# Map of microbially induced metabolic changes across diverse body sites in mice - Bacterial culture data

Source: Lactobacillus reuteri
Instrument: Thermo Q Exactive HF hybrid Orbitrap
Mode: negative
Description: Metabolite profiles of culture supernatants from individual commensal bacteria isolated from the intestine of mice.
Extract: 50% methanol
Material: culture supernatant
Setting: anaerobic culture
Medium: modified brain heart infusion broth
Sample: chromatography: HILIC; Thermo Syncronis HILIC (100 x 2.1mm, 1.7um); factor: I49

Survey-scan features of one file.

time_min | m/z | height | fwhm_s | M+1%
4.30 | 89.019 | 1.4e4 | 3 | -
4.30 | 308.097 | 1.2e4 | 16 | -
4.31 | 212.978 | 2.7e4 | 3 | -
4.31 | 305.916 | 2.1e4 | 11 | -
4.31 | 108.935 | 1.8e4 | 57 | -
4.31 | 167.836 | 1.5e4 | 8 | -
4.31 | 241.068 | 1.4e4 | 6 | -
4.31 | 183.029 | 1.4e4 | 6 | -
4.31 | 125.024 | 1.4e4 | 16 | -
4.32 | 198.087 | 5.8e4 | 6 | -
4.32 | 461.107 | 4.4e4 | 6 | 20
4.32 | 214.071 | 4.1e4 | 6 | -
4.32 | 114.934 | 3.1e4 | 104 | -
4.32 | 267.856 | 2.7e4 | 12 | -
4.32 | 202.071 | 2.6e4 | 7 | -
4.32 | 169.833 | 1.7e4 | 8 | -
4.33 | 155.873 | 1.2e5 | 12 | -
4.33 | 89.040 | 5.9e4 | 3 | -
4.33 | 157.871 | 5.1e4 | 5 | -
4.33 | 134.865 | 3.2e4 | 8 | -
4.33 | 283.129 | 2.1e4 | 6 | -
4.33 | 197.042 | 1.9e4 | 7 | -
4.33 | 159.869 | 1.5e4 | 16 | -
4.34 | 132.867 | 7.5e4 | 9 | -
4.34 | 134.864 | 4.2e4 | 8 | -
4.34 | 173.962 | 3.9e4 | 42 | -
4.34 | 170.045 | 3.8e4 | 27 | -
4.34 | 267.058 | 2.2e4 | 4 | -
4.34 | 136.862 | 1.8e4 | 8 | -
4.36 | 237.039 | 2.3e4 | 4 | -
4.36 | 245.077 | 2.1e4 | 9 | -
4.37 | 259.985 | 4.1e4 | 8 | -
4.38 | 74.024 | 8.9e4 | 7 | -
4.38 | 409.144 | 8.5e4 | 6 | 15
4.38 | 300.097 | 8.4e4 | 5 | -
4.38 | 314.098 | 7.7e4 | 7 | 11
4.38 | 340.123 | 7.6e4 | 8 | 14
4.38 | 425.239 | 7.2e4 | 10 | 20
4.38 | 146.045 | 6.3e4 | 11 | -
4.38 | 297.069 | 5.6e4 | 7 | 10
4.38 | 272.074 | 4.3e4 | 7 | -
4.38 | 372.158 | 3.9e4 | 6 | -
4.38 | 284.925 | 3.7e4 | 8 | -
4.38 | 459.171 | 3.7e4 | 5 | 25
4.38 | 259.129 | 3.5e4 | 7 | -
4.38 | 390.150 | 3.1e4 | 5 | -
4.38 | 267.058 | 2.7e4 | 6 | -
4.38 | 329.006 | 2.6e4 | 7 | -
4.38 | 286.922 | 2.4e4 | 9 | -
4.38 | 218.019 | 2.0e4 | 8 | -
4.38 | 300.988 | 1.7e4 | 7 | -
4.38 | 287.040 | 1.5e4 | 7 | -
4.38 | 514.187 | 1.4e4 | 6 | -
4.39 | 98.024 | 8.0e4 | 7 | -
4.39 | 139.003 | 7.8e4 | 5 | -
4.39 | 228.048 | 6.8e4 | 9 | -
4.39 | 277.072 | 5.0e4 | 13 | 15
4.39 | 341.095 | 2.7e4 | 7 | -
4.39 | 336.080 | 2.6e4 | 7 | -
4.39 | 412.132 | 2.0e4 | 5 | -
4.39 | 265.058 | 1.8e4 | 7 | -
4.39 | 157.967 | 1.7e4 | 26 | -
4.39 | 200.055 | 1.4e4 | 7 | -
4.40 | 298.128 | 5.7e4 | 5 | 13
4.40 | 258.078 | 5.0e4 | 8 | -
4.40 | 367.103 | 2.4e4 | 11 | -
4.40 | 445.166 | 1.4e4 | 7 | -
4.40 | 343.111 | 1.3e4 | 7 | -
4.41 | 315.004 | 4.8e4 | 8 | 14
4.41 | 182.043 | 2.1e4 | 9 | -
4.41 | 257.081 | 1.4e4 | 8 | -
4.41 | 276.076 | 1.2e4 | 10 | -
4.42 | 185.949 | 3.2e4 | 23 | -
4.42 | 114.055 | 1.8e4 | 7 | -
4.42 | 282.154 | 1.7e4 | 17 | -
4.42 | 172.946 | 1.4e4 | 62 | -
4.43 | 374.170 | 3.1e4 | 4 | -
4.43 | 168.989 | 2.8e4 | 6 | -
4.43 | 212.978 | 2.5e4 | 6 | -
4.43 | 181.036 | 2.3e4 | 6 | -
4.43 | 226.082 | 2.2e4 | 7 | -
4.43 | 316.897 | 2.0e4 | 5 | -
4.43 | 247.044 | 2.0e4 | 5 | -
4.43 | 277.139 | 1.4e4 | 12 | -
4.43 | 318.894 | 1.4e4 | 5 | -
4.43 | 359.144 | 1.3e4 | 5 | -
4.45 | 136.028 | 9.4e4 | 5 | -
4.45 | 92.025 | 8.9e4 | 5 | -
4.45 | 203.018 | 6.2e4 | 6 | -
4.45 | 225.062 | 3.9e4 | 4 | -
4.45 | 220.046 | 3.4e4 | 6 | -
4.45 | 162.982 | 2.9e4 | 7 | -
4.45 | 158.045 | 2.4e4 | 6 | -
4.45 | 190.071 | 2.1e4 | 8 | -
4.46 | 243.061 | 8.7e4 | 8 | 9
4.46 | 89.040 | 4.2e4 | 8 | -
4.46 | 171.007 | 2.9e4 | 5 | -
4.46 | 234.955 | 2.0e4 | 5 | -
4.46 | 426.095 | 1.4e4 | 5 | -
4.46 | 487.239 | 1.3e4 | 5 | -
4.47 | 362.147 | 8.2e4 | 5 | 16
4.47 | 411.187 | 5.2e4 | 5 | 27
4.47 | 238.128 | 3.9e4 | 16 | -
4.47 | 389.166 | 2.7e4 | 5 | -
4.47 | 402.186 | 2.0e4 | 3 | -
4.47 | 377.156 | 1.7e4 | 4 | -
4.47 | 471.207 | 1.4e4 | 4 | -
4.48 | 277.095 | 4.0e4 | 4 | -
4.48 | 483.244 | 3.4e4 | 3 | -
4.48 | 421.181 | 3.3e4 | 4 | -
4.48 | 568.296 | 2.9e4 | 3 | -
4.48 | 353.131 | 1.6e4 | 4 | -
4.48 | 403.956 | 1.5e4 | 3 | -
4.48 | 197.129 | 1.3e4 | 4 | -
4.48 | 284.957 | 1.2e4 | 19 | -
4.49 | 144.030 | 8.7e4 | 6 | -
4.49 | 322.103 | 2.9e4 | 7 | -
4.49 | 348.116 | 2.0e4 | 4 | -
4.50 | 159.029 | 4.0e4 | 6 | -
4.50 | 199.108 | 3.4e4 | 8 | -
4.50 | 361.114 | 1.8e4 | 6 | -
4.50 | 366.129 | 1.7e4 | 6 | -
4.50 | 312.074 | 1.5e4 | 6 | -
4.50 | 206.996 | 1.3e4 | 6 | -
4.54 | 246.846 | 3.7e4 | 8 | -
4.54 | 250.071 | 1.2e4 | 5 | -
4.55 | 84.990 | 5.6e4 | 25 | -
4.55 | 102.948 | 4.4e4 | 28 | -
4.55 | 157.871 | 4.1e4 | 10 | -
4.55 | 180.899 | 1.3e4 | 23 | -
4.55 | 250.059 | 1.2e4 | 4 | -
4.56 | 89.008 | 5.0e4 | 11 | -
4.56 | 185.949 | 4.7e4 | 8 | -
4.56 | 151.060 | 4.6e4 | 10 | -
4.56 | 157.036 | 4.5e4 | 4 | -
4.56 | 339.198 | 4.2e4 | 8 | 20
4.56 | 244.849 | 3.8e4 | 16 | -
4.56 | 102.956 | 2.6e4 | 36 | -
4.56 | 443.190 | 1.7e4 | 11 | -
4.56 | 245.113 | 1.3e4 | 6 | -
4.56 | 416.166 | 1.3e4 | 6 | -
4.57 | 89.040 | 3.2e4 | 8 | -
4.57 | 255.821 | 3.0e4 | 11 | -
4.57 | 143.046 | 1.9e4 | 6 | -
4.57 | 284.098 | 1.4e4 | 25 | -
4.57 | 376.113 | 1.4e4 | 6 | -
4.59 | 173.056 | 1.0e5 | 6 | -
4.59 | 113.035 | 5.7e4 | 6 | -
4.59 | 145.931 | 2.5e4 | 27 | -
4.59 | 196.810 | 1.3e4 | 9 | -
4.59 | 298.176 | 1.2e4 | 5 | -
4.60 | 325.183 | 7.0e4 | 11 | 24
4.60 | 202.035 | 6.7e4 | 13 | 6
4.60 | 242.115 | 4.7e4 | 4 | 11
4.60 | 195.811 | 4.1e4 | 11 | -
4.60 | 505.226 | 3.4e4 | 3 | -
4.60 | 299.076 | 2.8e4 | 5 | -
4.60 | 188.932 | 1.6e4 | 23 | -
4.60 | 331.103 | 1.4e4 | 27 | -
4.60 | 336.040 | 1.4e4 | 5 | -
4.60 | 101.924 | 1.2e4 | 26 | -
4.61 | 201.801 | 8.5e4 | 10 | -
4.61 | 341.043 | 7.5e4 | 5 | 11
4.61 | 326.095 | 6.6e4 | 5 | 11
4.61 | 348.116 | 6.2e4 | 5 | 16
4.61 | 331.149 | 5.9e4 | 5 | 14
4.61 | 353.131 | 5.7e4 | 4 | 18
4.61 | 100.926 | 5.5e4 | 44 | -
4.61 | 421.181 | 5.1e4 | 5 | 24
4.61 | 403.956 | 5.0e4 | 3 | 12
4.61 | 401.959 | 4.8e4 | 5 | -
4.61 | 197.129 | 4.6e4 | 3 | -
4.61 | 387.048 | 3.6e4 | 5 | -
4.61 | 134.864 | 3.2e4 | 13 | -
4.61 | 331.107 | 2.9e4 | 30 | -
4.61 | 261.087 | 2.7e4 | 5 | -
4.61 | 526.224 | 2.7e4 | 4 | -
4.61 | 396.061 | 2.5e4 | 4 | -
4.61 | 213.888 | 2.2e4 | 20 | -
4.61 | 325.079 | 2.0e4 | 4 | -
4.61 | 192.928 | 2.0e4 | 17 | -
4.61 | 300.101 | 1.7e4 | 3 | -
4.61 | 369.030 | 1.7e4 | 5 | -
4.61 | 263.100 | 1.7e4 | 5 | -
4.61 | 215.885 | 1.5e4 | 14 | -
4.61 | 329.086 | 1.4e4 | 5 | -
4.61 | 245.946 | 1.3e4 | 25 | -
4.62 | 328.186 | 1.0e5 | 5 | 15
4.62 | 201.957 | 9.8e4 | 27 | -
4.62 | 257.818 | 3.0e4 | 8 | -
4.62 | 174.001 | 2.9e4 | 8 | -
4.62 | 129.975 | 1.7e4 | 7 | -
4.62 | 190.949 | 1.2e4 | 39 | -
4.63 | 132.867 | 5.8e4 | 13 | -
4.63 | 311.167 | 5.4e4 | 12 | -
4.63 | 193.815 | 4.2e4 | 9 | -
4.63 | 134.865 | 2.3e4 | 13 | -
4.63 | 224.826 | 2.2e4 | 6 | -
4.63 | 101.980 | 2.0e4 | 8 | -
4.63 | 207.918 | 1.6e4 | 8 | -
4.64 | 128.062 | 4.4e4 | 3 | -
4.64 | 222.829 | 2.8e4 | 8 | -
4.64 | 208.855 | 2.4e4 | 3 | -
4.64 | 311.882 | 1.6e4 | 4 | -
4.64 | 136.862 | 1.4e4 | 12 | -
4.65 | 240.048 | 9.7e4 | 4 | -
4.65 | 392.142 | 5.0e4 | 4 | -
4.65 | 128.021 | 2.7e4 | 5 | -
4.65 | 271.985 | 2.5e4 | 4 | -
4.65 | 118.926 | 1.8e4 | 86 | -
4.65 | 89.008 | 1.5e4 | 6 | -
4.65 | 153.868 | 1.3e4 | 7 | -
4.66 | 155.951 | 1.0e5 | 12 | -
4.66 | 186.045 | 7.3e4 | 8 | -
4.66 | 292.869 | 6.0e4 | 6 | -
4.66 | 387.139 | 2.7e4 | 6 | -
4.66 | 285.144 | 2.6e4 | 8 | -
4.66 | 277.139 | 2.5e4 | 5 | -
4.66 | 297.151 | 1.9e4 | 7 | -
4.66 | 185.092 | 1.6e4 | 9 | -
4.66 | 217.930 | 1.6e4 | 5 | -
4.66 | 316.150 | 1.6e4 | 5 | -
4.66 | 137.022 | 1.5e4 | 4 | -
4.66 | 302.789 | 1.4e4 | 2 | -
4.66 | 112.953 | 1.4e4 | 6 | -
4.66 | 272.956 | 1.2e4 | 5 | -
4.67 | 360.176 | 9.4e4 | 8 | 21
4.67 | 245.059 | 5.5e4 | 4 | -
4.67 | 121.029 | 4.1e4 | 8 | -
4.67 | 388.186 | 4.0e4 | 4 | -
4.67 | 321.172 | 3.5e4 | 4 | -
4.67 | 252.086 | 2.9e4 | 4 | -
4.67 | 300.790 | 2.8e4 | 4 | -
4.67 | 517.228 | 2.4e4 | 2 | -
4.67 | 93.045 | 2.3e4 | 7 | -
4.67 | 182.093 | 2.0e4 | 6 | -
4.67 | 229.958 | 1.9e4 | 8 | -
4.67 | 215.103 | 1.9e4 | 6 | -
4.67 | 175.024 | 1.8e4 | 6 | -
4.67 | 124.954 | 1.7e4 | 4 | -
4.67 | 243.930 | 1.7e4 | 4 | -
4.67 | 358.124 | 1.6e4 | 3 | -
4.67 | 302.098 | 1.5e4 | 4 | -
4.67 | 228.797 | 1.4e4 | 7 | -
4.67 | 157.930 | 1.3e4 | 9 | -
4.67 | 291.876 | 1.2e4 | 4 | -
4.68 | 232.931 | 9.1e4 | 10 | -
4.68 | 130.041 | 6.5e4 | 8 | -
4.68 | 242.012 | 6.2e4 | 4 | -
4.68 | 245.061 | 5.8e4 | 7 | -
4.68 | 128.022 | 5.5e4 | 2 | -
4.68 | 312.996 | 3.9e4 | 11 | -
4.68 | 501.200 | 3.7e4 | 4 | -
4.68 | 600.268 | 3.7e4 | 4 | -
4.68 | 374.101 | 3.3e4 | 3 | -
4.68 | 266.983 | 3.1e4 | 7 | -
4.68 | 85.029 | 2.9e4 | 8 | -
4.68 | 368.030 | 2.9e4 | 5 | -
4.68 | 343.124 | 2.7e4 | 6 | -
4.68 | 227.936 | 2.7e4 | 7 | -
4.68 | 246.933 | 2.6e4 | 8 | -
4.68 | 459.244 | 2.4e4 | 5 | -
4.68 | 318.998 | 2.3e4 | 8 | -
4.68 | 511.087 | 2.3e4 | 4 | -
4.68 | 283.978 | 2.2e4 | 7 | -
4.68 | 328.983 | 2.2e4 | 7 | -
4.68 | 127.685 | 1.8e4 | 8 | -
4.68 | 285.061 | 1.8e4 | 7 | -
4.68 | 457.192 | 1.8e4 | 5 | -
4.68 | 473.169 | 1.7e4 | 3 | -
4.68 | 154.998 | 1.6e4 | 11 | -
4.68 | 128.386 | 1.5e4 | 7 | -
4.68 | 210.957 | 1.5e4 | 10 | -
4.68 | 265.146 | 1.4e4 | 4 | -
4.68 | 266.077 | 1.4e4 | 5 | -
4.69 | 382.046 | 6.5e4 | 4 | -
4.69 | 699.375 | 6.0e4 | 5 | 40
4.69 | 600.307 | 4.5e4 | 5 | 35
4.69 | 412.020 | 2.5e4 | 5 | -
4.69 | 233.929 | 2.2e4 | 8 | -
4.69 | 225.965 | 2.2e4 | 7 | -
4.69 | 294.129 | 2.1e4 | 11 | -
4.69 | 128.417 | 1.9e4 | 7 | -
4.69 | 124.987 | 1.9e4 | 12 | -
4.69 | 322.025 | 1.9e4 | 4 | -
4.69 | 226.799 | 1.6e4 | 6 | -
4.69 | 364.036 | 1.6e4 | 13 | -
4.69 | 258.074 | 1.6e4 | 8 | -
4.69 | 280.983 | 1.5e4 | 4 | -
4.69 | 373.032 | 1.4e4 | 4 | -
4.69 | 328.028 | 1.3e4 | 6 | -
4.70 | 178.017 | 9.7e4 | 5 | -
4.70 | 189.040 | 4.1e4 | 4 | -
4.70 | 357.142 | 3.6e4 | 4 | -
4.70 | 226.801 | 3.3e4 | 10 | -
4.70 | 406.127 | 2.6e4 | 3 | -
4.70 | 139.006 | 2.2e4 | 6 | -
4.70 | 419.155 | 1.9e4 | 4 | -
4.70 | 388.171 | 1.7e4 | 4 | -
4.70 | 473.059 | 1.6e4 | 2 | -
4.70 | 317.134 | 1.6e4 | 5 | -
4.70 | 351.999 | 1.6e4 | 10 | -
4.70 | 554.129 | 1.4e4 | 4 | -
4.71 | 312.080 | 1.1e5 | 5 | 13
4.71 | 263.079 | 1.1e5 | 6 | -
4.71 | 355.014 | 9.6e4 | 5 | -
4.71 | 477.194 | 8.7e4 | 4 | 17
4.71 | 512.208 | 7.4e4 | 5 | -
4.71 | 228.100 | 6.5e4 | 5 | -
4.71 | 394.100 | 4.9e4 | 5 | -
4.71 | 228.959 | 4.6e4 | 9 | -
4.71 | 287.123 | 4.3e4 | 6 | -
4.71 | 265.076 | 3.6e4 | 5 | -
4.71 | 61.997 | 3.4e4 | 15 | -
4.71 | 334.100 | 2.3e4 | 7 | -
4.71 | 188.941 | 2.3e4 | 10 | -
4.71 | 166.008 | 2.3e4 | 10 | -
4.71 | 415.136 | 2.0e4 | 12 | -
4.71 | 156.030 | 2.0e4 | 5 | -
4.71 | 278.076 | 1.6e4 | 12 | -
4.71 | 214.015 | 1.4e4 | 15 | -
4.72 | 539.106 | 5.6e4 | 6 | -
4.72 | 293.141 | 5.5e4 | 4 | -
4.72 | 164.011 | 5.2e4 | 11 | -
4.72 | 229.936 | 4.3e4 | 8 | -
4.72 | 295.090 | 4.1e4 | 7 | -
4.72 | 317.116 | 4.0e4 | 5 | -
4.72 | 246.087 | 3.9e4 | 4 | -
4.72 | 201.039 | 3.7e4 | 6 | -
4.72 | 127.648 | 3.6e4 | 7 | -
4.72 | 373.991 | 3.5e4 | 11 | -
4.72 | 456.210 | 2.3e4 | 4 | -
4.72 | 529.150 | 2.2e4 | 4 | -
4.72 | 131.042 | 2.1e4 | 4 | -
4.72 | 191.972 | 1.3e4 | 7 | -
4.73 | 357.001 | 1.2e5 | 10 | 13
4.73 | 213.123 | 1.1e5 | 14 | 16
4.73 | 318.736 | 7.7e4 | 30 | -
4.73 | 180.059 | 5.0e4 | 13 | -
4.73 | 85.999 | 4.5e4 | 12 | -
4.73 | 375.129 | 4.0e4 | 4 | -
4.73 | 265.110 | 3.9e4 | 2 | -
4.73 | 128.423 | 3.3e4 | 8 | -
4.73 | 456.069 | 3.0e4 | 5 | -
4.73 | 505.192 | 2.8e4 | 4 | -
4.73 | 96.960 | 2.7e4 | 13 | -
4.73 | 443.176 | 2.6e4 | 5 | -
4.73 | 269.962 | 2.6e4 | 8 | -
4.73 | 226.064 | 2.5e4 | 12 | -
4.73 | 127.654 | 2.2e4 | 10 | -
4.73 | 128.417 | 2.1e4 | 9 | -
4.73 | 218.066 | 2.1e4 | 15 | -
4.73 | 345.126 | 2.0e4 | 7 | -
4.73 | 296.036 | 1.9e4 | 4 | -
4.73 | 314.991 | 1.8e4 | 17 | -
4.73 | 169.958 | 1.7e4 | 5 | -
4.73 | 233.935 | 1.6e4 | 10 | -
4.73 | 166.022 | 1.6e4 | 8 | -
4.74 | 119.034 | 7.6e4 | 14 | -
4.74 | 232.934 | 3.4e4 | 7 | -
4.74 | 411.223 | 3.2e4 | 14 | -
4.74 | 346.972 | 2.6e4 | 12 | -
4.74 | 124.991 | 2.0e4 | 7 | -
4.74 | 340.077 | 1.9e4 | 5 | -
4.74 | 442.171 | 1.8e4 | 3 | -
4.74 | 98.949 | 1.6e4 | 11 | -
4.74 | 229.915 | 1.6e4 | 43 | -
4.74 | 127.685 | 1.5e4 | 4 | -
4.74 | 151.947 | 1.5e4 | 10 | -
4.75 | 71.014 | 1.1e5 | 13 | -
4.75 | 406.124 | 8.7e4 | 4 | 19
4.75 | 310.996 | 5.7e4 | 9 | -
4.75 | 191.030 | 5.0e4 | 10 | -
4.75 | 260.113 | 4.5e4 | 8 | -
4.75 | 430.082 | 4.4e4 | 10 | -
4.75 | 423.223 | 4.3e4 | 6 | -
4.75 | 606.319 | 4.0e4 | 4 | -
4.75 | 362.156 | 3.4e4 | 3 | -
4.75 | 199.108 | 2.7e4 | 4 | -
4.75 | 396.012 | 2.1e4 | 8 | -
4.75 | 128.386 | 2.0e4 | 5 | -
4.75 | 213.033 | 1.9e4 | 4 | -
4.75 | 305.113 | 1.8e4 | 5 | -
4.75 | 157.900 | 1.7e4 | 11 | -
4.75 | 602.280 | 1.6e4 | 2 | -
4.75 | 214.071 | 1.5e4 | 4 | -
4.75 | 414.140 | 1.4e4 | 11 | -
4.75 | 278.980 | 1.3e4 | 9 | -
4.76 | 425.239 | 1.0e5 | 6 | -
4.76 | 261.958 | 9.9e4 | 5 | -
4.76 | 170.023 | 8.2e4 | 5 | -
4.76 | 224.078 | 7.0e4 | 5 | -
4.76 | 374.170 | 6.8e4 | 4 | -
4.76 | 219.062 | 6.8e4 | 5 | -
4.76 | 180.052 | 6.8e4 | 5 | -
4.76 | 107.036 | 4.8e4 | 5 | -
4.76 | 233.971 | 4.6e4 | 5 | -
4.76 | 503.212 | 3.5e4 | 4 | -
4.76 | 252.070 | 3.0e4 | 5 | -
4.76 | 89.040 | 3.0e4 | 3 | -
